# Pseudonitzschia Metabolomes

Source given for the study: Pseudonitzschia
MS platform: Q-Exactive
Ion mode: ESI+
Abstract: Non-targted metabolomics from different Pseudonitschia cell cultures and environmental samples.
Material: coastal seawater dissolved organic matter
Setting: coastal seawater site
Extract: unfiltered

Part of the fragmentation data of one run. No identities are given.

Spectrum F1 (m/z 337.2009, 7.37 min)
97.0285/329 123.0805/33 129.0547/68 133.1013/22 151.0756/335
161.0964/37 175.1120/62 179.0706/34 189.1276/109 191.1432/46
207.1383/175 217.1229/45 235.1332/999 249.1121/28 287.1645/28
305.1743/96 319.1907/36 337.2010/916

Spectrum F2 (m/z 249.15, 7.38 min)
81.0701/169 107.0857/299 109.0287/189 109.0649/186 119.0857/158
125.0963/146 137.0600/999 145.1014/143 149.0965/189 161.0963/153
171.1172/218 184.9693/298 185.1328/219 189.1276/485 203.1434/242
213.1278/235 231.1382/327 249.1485/814

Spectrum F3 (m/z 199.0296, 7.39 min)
78.9972/39 97.0077/186 106.9920/447 125.0025/999 130.0079/24
148.0186/36 158.0030/461 176.0135/266

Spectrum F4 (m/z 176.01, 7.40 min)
78.9973/47 97.0078/266 106.9921/378 125.0027/999 130.0080/33
138.0343/22 148.0187/95 158.0032/229 166.0293/85 176.0137/158

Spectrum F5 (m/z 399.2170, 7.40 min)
81.0701/66 93.0701/76 95.0494/63 109.0650/76 119.0862/65
121.0649/166 123.0806/138 133.1012/68 145.0647/97 149.0602/93
151.0757/866 163.0756/193 175.1123/139 189.1277/342 190.1357/162
191.0709/90 207.1383/464 399.2192/999

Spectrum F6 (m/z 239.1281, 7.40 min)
83.0858/999 93.0700/205 95.0493/188 107.0857/579 109.1014/414
111.0806/610 113.0235/254 125.0963/414 127.1120/165 151.0758/228
151.1121/234 153.0913/330 163.0757/177 165.0186/188 179.1070/492
181.0863/440 197.1176/549 239.1283/685

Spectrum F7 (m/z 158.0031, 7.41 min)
78.9972/101 97.0076/438 106.9919/485 125.0025/999 148.0185/28
158.0029/20

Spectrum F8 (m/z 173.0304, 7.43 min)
97.0077/27 99.0033/115 122.0193/659 132.0037/211 145.0354/21
150.0143/999 173.0303/40

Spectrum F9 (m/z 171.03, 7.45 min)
78.9973/102 97.0077/781 102.0131/35 120.0237/459 130.0081/580
148.0187/999

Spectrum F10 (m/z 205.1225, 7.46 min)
81.0702/70 91.0544/102 93.0701/72 105.0701/198 109.0649/66
117.0700/115 119.0858/336 121.0650/72 121.1013/162 129.0697/68
131.0857/104 145.0651/66 145.1014/999 147.0807/797 159.1172/175
163.1120/512 187.1121/222 205.1224/414

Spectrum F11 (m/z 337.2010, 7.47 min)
97.0285/336 123.0805/28 129.0547/70 151.0756/330 161.0964/31
175.1120/56 179.0705/38 189.1276/112 191.1432/50 207.1383/167
217.1230/38 235.1332/999 249.1122/29 287.1639/26 305.1743/103
319.1901/32 337.2011/912

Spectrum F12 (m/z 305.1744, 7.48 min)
109.0650/89 123.0806/77 149.0600/64 151.0757/378 153.0913/73
161.0965/82 185.1327/71 189.0911/79 189.1278/121 207.1384/120
227.1432/87 231.1022/98 245.1541/167 249.1122/78 259.1689/63
263.9879/80 287.1640/169 305.1740/999

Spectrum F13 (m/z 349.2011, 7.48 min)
81.0702/119 107.0858/128 109.0650/111 119.0858/105 123.0810/108
133.1017/105 145.1017/113 151.0758/354 177.0915/111 187.1121/111
189.1279/142 215.1075/170 271.1690/107 275.1278/147 313.1794/144
331.1534/112 331.1912/274 349.2015/999

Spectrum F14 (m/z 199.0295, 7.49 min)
78.9972/44 97.0077/190 106.9920/450 125.0025/999 130.0079/24
148.0186/39 158.0030/462 176.0135/263

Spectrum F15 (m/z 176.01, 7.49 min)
78.9973/47 97.0077/262 106.9921/389 125.0026/999 130.0080/29
138.0342/25 148.0186/98 158.0031/223 166.0293/91 176.0136/158

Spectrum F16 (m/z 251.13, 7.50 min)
111.0054/35 166.9715/22 178.9715/301 194.9665/52 222.9615/999
240.9719/245

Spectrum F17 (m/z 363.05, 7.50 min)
79.0545/828 91.0543/662 93.0702/505 105.0701/800 107.0857/800
117.0702/707 119.0860/641 129.0701/801 131.0857/512 143.0857/638
145.1015/539 157.1016/999 161.0963/469 171.1169/825 199.1121/609
217.1224/482 345.1707/729 363.0457/746

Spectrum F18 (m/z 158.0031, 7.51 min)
78.9972/112 97.0077/448 106.9920/492 125.0025/999 148.0185/27
158.0030/22

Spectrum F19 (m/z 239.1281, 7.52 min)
83.0858/109 95.0493/53 105.0337/999 107.0857/74 109.1014/59
111.0806/78 113.0234/34 117.0911/33 125.0963/53 133.1013/27
151.1120/31 153.0912/44 161.0965/30 163.0757/908 179.1069/85
181.0862/60 197.1175/79 239.1277/92

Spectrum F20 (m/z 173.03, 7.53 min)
97.0077/26 99.0033/117 122.0193/668 132.0036/215 145.0353/22
150.0142/999 173.0302/38

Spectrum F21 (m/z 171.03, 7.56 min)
78.9973/103 97.0077/770 102.0131/34 120.0237/475 130.0081/579
148.0187/999

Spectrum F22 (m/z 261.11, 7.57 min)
81.0702/122 95.0857/140 107.0856/64 119.0857/58 123.0805/66
131.0858/57 137.0966/84 159.0810/90 159.1172/76 173.1328/69
187.1117/61 201.0905/76 201.1280/92 215.1434/104 219.1390/60
243.0994/72 243.1377/138 261.1104/999

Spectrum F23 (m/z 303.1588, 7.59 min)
95.0868/117 123.0807/123 137.0601/103 149.0601/96 151.0393/134
159.0807/104 177.0912/95 187.0757/363 205.0862/164 217.0862/148
225.1279/142 243.0809/174 243.1381/259 247.0967/883 261.0914/326
267.1384/241 285.1487/999 303.1586/760

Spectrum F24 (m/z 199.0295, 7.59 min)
78.9972/41 97.0076/189 106.9919/446 125.0025/999 130.0078/25
148.0185/40 158.0029/480 176.0134/286

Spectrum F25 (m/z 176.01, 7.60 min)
78.9973/45 97.0077/256 106.9921/373 125.0026/999 130.0080/32
138.0343/23 148.0186/97 158.0031/225 166.0293/90 176.0136/156

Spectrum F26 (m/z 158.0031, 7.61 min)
78.9972/113 97.0076/476 106.9919/518 125.0025/999 130.0078/22
148.0185/28 158.0029/21

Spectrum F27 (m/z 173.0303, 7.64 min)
97.0077/27 99.0033/118 122.0193/678 132.0036/217 145.0354/21
150.0143/999 173.0302/40

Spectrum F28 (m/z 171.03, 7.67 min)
78.9973/96 97.0077/751 102.0130/32 120.0237/462 130.0081/578
148.0186/999

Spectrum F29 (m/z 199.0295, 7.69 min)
78.9972/44 97.0077/189 106.9920/450 125.0025/999 130.0079/23
148.0186/37 158.0030/470 176.0135/272

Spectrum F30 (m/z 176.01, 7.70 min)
78.9973/47 97.0077/260 106.9921/390 125.0026/999 130.0080/31
138.0343/24 148.0187/100 158.0031/229 166.0293/91 176.0136/164

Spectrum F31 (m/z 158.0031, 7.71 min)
78.9972/110 97.0076/473 106.9919/503 125.0025/999 130.0078/20
148.0185/28 158.0029/20

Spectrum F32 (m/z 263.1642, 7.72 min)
107.0857/65 109.0650/60 119.0858/104 133.1014/113 135.0807/56
137.0964/158 147.0807/110 153.0551/64 157.1015/64 159.1172/65
161.0965/141 185.1328/63 189.0913/111 203.1434/97 207.1018/157
217.1592/65 245.1540/139 263.1643/999

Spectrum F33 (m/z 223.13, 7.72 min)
93.0700/28 95.0857/35 97.0285/100 107.0856/32 121.1013/43
135.1171/35 145.1015/40 163.1119/64 165.0913/45 166.9714/70
176.9809/149 178.9714/999 181.1226/120 194.9663/166 194.9913/30
196.9820/44 199.9968/143 223.1331/64

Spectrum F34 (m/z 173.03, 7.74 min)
97.0077/28 99.0033/117 122.0193/673 132.0036/223 145.0354/23
150.0143/999 173.0302/42

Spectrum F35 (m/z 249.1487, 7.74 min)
95.0494/33 107.0857/130 111.0443/77 119.0857/34 121.1014/133
123.0442/96 133.1014/33 137.0600/567 151.0757/412 157.1017/29
161.0964/40 184.9693/42 185.1328/57 189.0913/221 205.1226/35
213.1281/29 231.1384/498 249.1488/999

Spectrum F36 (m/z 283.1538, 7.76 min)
83.0858/141 85.0286/717 95.0857/175 107.0857/370 109.1014/199
121.1013/593 125.0963/627 139.0756/277 139.1119/958 141.0548/829
145.1014/210 149.0600/324 177.1278/216 181.1226/337 187.1120/164
205.1227/392 223.1333/670 283.1542/999

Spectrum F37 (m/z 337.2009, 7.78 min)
97.0286/276 109.0651/28 123.0806/46 129.0547/65 133.1016/30
151.0757/354 161.0965/49 175.1120/62 179.0708/35 189.1277/106
207.1384/170 217.1229/48 235.1333/916 249.1124/33 287.1645/32
305.1742/106 319.1906/49 337.2011/999

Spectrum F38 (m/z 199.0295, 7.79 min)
78.9972/42 97.0076/197 106.9920/450 125.0025/999 130.0078/25
148.0186/37 158.0030/453 176.0135/260

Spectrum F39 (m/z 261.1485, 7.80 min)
81.0702/49 83.0495/49 99.0442/225 107.0857/124 109.0650/62
131.0858/71 135.0806/112 159.0809/110 159.1171/59 173.0964/54
173.1329/141 177.0914/69 187.1120/51 201.1277/189 205.0862/93
215.1437/100 243.1380/74 261.1488/999

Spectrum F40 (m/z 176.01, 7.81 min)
78.9972/41 97.0077/255 106.9920/373 125.0026/999 130.0079/27
138.0342/24 148.0186/104 158.0031/224 166.0292/94 176.0136/161

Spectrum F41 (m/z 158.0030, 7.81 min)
78.9972/116 97.0076/461 106.9919/502 125.0025/999 130.0078/21
148.0185/28 158.0029/21

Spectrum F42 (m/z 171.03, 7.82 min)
78.9973/110 97.0077/764 102.0131/33 120.0237/466 130.0081/565
148.0187/999

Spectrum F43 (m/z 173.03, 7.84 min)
97.0077/29 99.0033/118 122.0193/677 132.0037/224 145.0354/23
150.0143/999 173.0303/42

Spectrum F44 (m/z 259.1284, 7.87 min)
163.0713/149 165.0506/68 173.0553/29 189.0704/42 191.0661/999
209.0768/167 214.0820/42 259.1288/931

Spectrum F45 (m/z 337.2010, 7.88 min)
97.0286/283 123.0806/30 129.0547/48 133.1014/34 151.0757/337
153.0912/44 161.0965/35 175.1121/60 179.0709/34 189.1277/100
207.1384/188 217.1229/49 235.1333/944 249.1120/30 287.1644/28
305.1741/98 319.1907/44 337.2011/999

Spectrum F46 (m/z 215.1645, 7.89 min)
81.0702/76 83.0858/98 95.0857/173 97.0649/26 97.1014/23
109.1013/43 113.0961/52 123.0805/81 127.0752/24 137.1327/429
139.1121/32 141.0911/139 151.1484/49 155.1433/999 169.1590/189
196.9620/72 197.1539/548

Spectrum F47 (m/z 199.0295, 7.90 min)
78.9972/42 97.0076/188 106.9919/451 125.0025/999 130.0078/25
148.0185/40 158.0029/466 176.0134/268

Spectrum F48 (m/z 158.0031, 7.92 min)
78.9972/115 97.0076/456 106.9919/499 125.0024/999 130.0078/22
148.0184/30 158.0028/22

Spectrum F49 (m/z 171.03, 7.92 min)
78.9973/93 97.0077/758 102.0130/34 120.0237/465 130.0081/571
148.0186/999

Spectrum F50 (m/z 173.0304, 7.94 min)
97.0077/28 99.0033/118 122.0193/660 132.0037/223 145.0354/23
150.0143/999 173.0303/42

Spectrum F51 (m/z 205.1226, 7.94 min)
85.0287/963 95.0857/77 105.0701/70 107.0859/72 117.0701/62
121.0651/60 121.1013/123 131.0858/72 137.0600/84 145.1015/695
147.0808/49 149.0237/409 149.0601/999 159.1173/284 163.1121/165
177.1278/108 187.1121/310 205.1227/731

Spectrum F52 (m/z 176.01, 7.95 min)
78.9973/43 97.0077/254 106.9921/381 125.0027/999 130.0081/32
138.0343/26 148.0187/101 158.0031/227 166.0293/96 176.0137/159

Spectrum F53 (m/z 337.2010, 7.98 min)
97.0286/244 107.0855/37 119.0859/38 123.0807/45 129.0548/57
133.1013/48 151.0756/319 161.0964/39 175.1121/65 179.0708/39
189.1278/114 207.1382/155 217.1230/52 235.1332/859 305.1734/91
319.1541/36 319.1907/42 337.2009/999

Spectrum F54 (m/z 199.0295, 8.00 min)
78.9972/46 97.0076/195 106.9919/459 125.0025/999 130.0078/25
148.0185/38 158.0030/461 176.0134/260

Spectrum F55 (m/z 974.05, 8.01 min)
86.0966/219 104.1071/238 125.0000/114 184.0737/999

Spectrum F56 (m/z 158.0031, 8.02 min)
78.9972/106 97.0076/434 106.9919/495 125.0025/999 148.0185/26
158.0029/21

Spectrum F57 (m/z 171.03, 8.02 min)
78.9973/105 97.0077/763 102.0131/33 120.0237/466 130.0081/563
148.0186/999

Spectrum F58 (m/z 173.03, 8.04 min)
97.0077/26 99.0033/114 122.0193/665 132.0036/216 145.0354/24
150.0143/999 173.0302/43

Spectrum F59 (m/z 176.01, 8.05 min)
78.9972/45 97.0077/260 106.9920/383 125.0026/999 130.0079/29
138.0342/27 148.0186/107 158.0031/228 166.0292/104 176.0135/166

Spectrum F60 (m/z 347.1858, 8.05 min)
93.0701/112 95.0858/112 105.0702/139 107.0858/137 109.1013/112
119.0858/159 123.0808/119 133.1009/134 145.1019/128 157.1017/116
159.1174/149 161.0962/127 171.1176/115 283.1699/146 291.1226/147
301.1798/125 329.1743/217 347.1848/999

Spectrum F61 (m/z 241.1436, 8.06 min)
93.0701/152 107.0858/337 119.0857/186 121.1014/999 125.0963/375
135.1170/937 145.1013/191 159.1173/149 163.1120/534 165.0913/136
177.1279/209 181.1226/344 199.9971/133 205.1228/518 212.9326/261
222.9615/410 223.1330/372 241.1432/604

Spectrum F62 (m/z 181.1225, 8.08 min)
81.0701/55 83.0494/114 85.0650/41 93.0700/130 95.0856/116
97.0649/52 107.0857/244 109.0649/46 111.0442/999 111.0805/46
121.0650/44 121.1013/54 125.0598/345 135.0806/215 135.1169/217
145.1014/218 163.1120/244 181.1225/306

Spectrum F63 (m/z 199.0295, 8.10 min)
78.9971/38 97.0076/184 106.9919/443 107.0854/23 111.0440/139
125.0024/999 125.0595/29 130.0078/26 135.0804/20 135.1167/32
145.1011/29 148.0184/38 158.0029/470 163.1117/33 176.0134/258
181.1222/42

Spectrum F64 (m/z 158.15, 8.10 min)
78.9972/113 97.0076/469 106.9919/493 125.0024/999 130.0078/22
148.0184/31 158.1540/31

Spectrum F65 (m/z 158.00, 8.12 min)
78.9972/113 97.0076/451 106.9919/497 125.0025/999 130.0078/21
148.0185/31 158.0029/21

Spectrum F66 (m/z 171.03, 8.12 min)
78.9973/107 97.0077/760 102.0130/33 120.0237/465 130.0081/578
148.0186/999

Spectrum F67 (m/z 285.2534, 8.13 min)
81.0702/21 85.0650/46 88.1122/110 95.0855/29 105.0702/22
107.0856/23 119.0857/23 133.1013/21 170.1542/557 197.1654/43
198.1492/999 285.2549/183

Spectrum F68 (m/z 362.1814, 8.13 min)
81.0702/34 87.0442/150 105.0701/32 115.0390/29 145.1010/33
155.0706/999 165.0916/32 173.0816/84 241.1065/102 259.1178/184
339.1384/32 345.1548/193

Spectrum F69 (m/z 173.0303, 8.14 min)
97.0077/25 99.0033/115 122.0193/663 132.0036/223 145.0354/24
150.0143/999 173.0303/42

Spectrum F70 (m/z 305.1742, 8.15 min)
95.0491/67 107.0859/107 109.0648/100 119.0859/67 121.1014/71
133.1015/72 135.0808/67 145.1013/95 151.0762/69 159.1169/68
161.0964/78 163.1125/70 203.1076/126 227.1440/69 245.1536/99
259.1698/78 287.1634/209 305.1724/999

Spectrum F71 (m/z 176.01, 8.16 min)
78.9973/48 97.0077/260 106.9921/382 125.0027/999 130.0081/32
138.0343/27 148.0187/108 158.0032/221 166.0293/111 176.0137/159

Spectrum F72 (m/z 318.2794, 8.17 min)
91.0544/402 95.0857/13 109.1014/20 137.0960/19 212.9467/11
226.2171/300 230.9576/22 295.0779/14 318.2794/999

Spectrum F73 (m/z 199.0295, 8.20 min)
78.9972/44 97.0076/196 106.9919/450 125.0025/999 130.0078/25
148.0185/39 158.0029/469 176.0134/265

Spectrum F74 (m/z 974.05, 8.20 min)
86.0966/247 104.1071/600 125.0000/128 184.0736/999
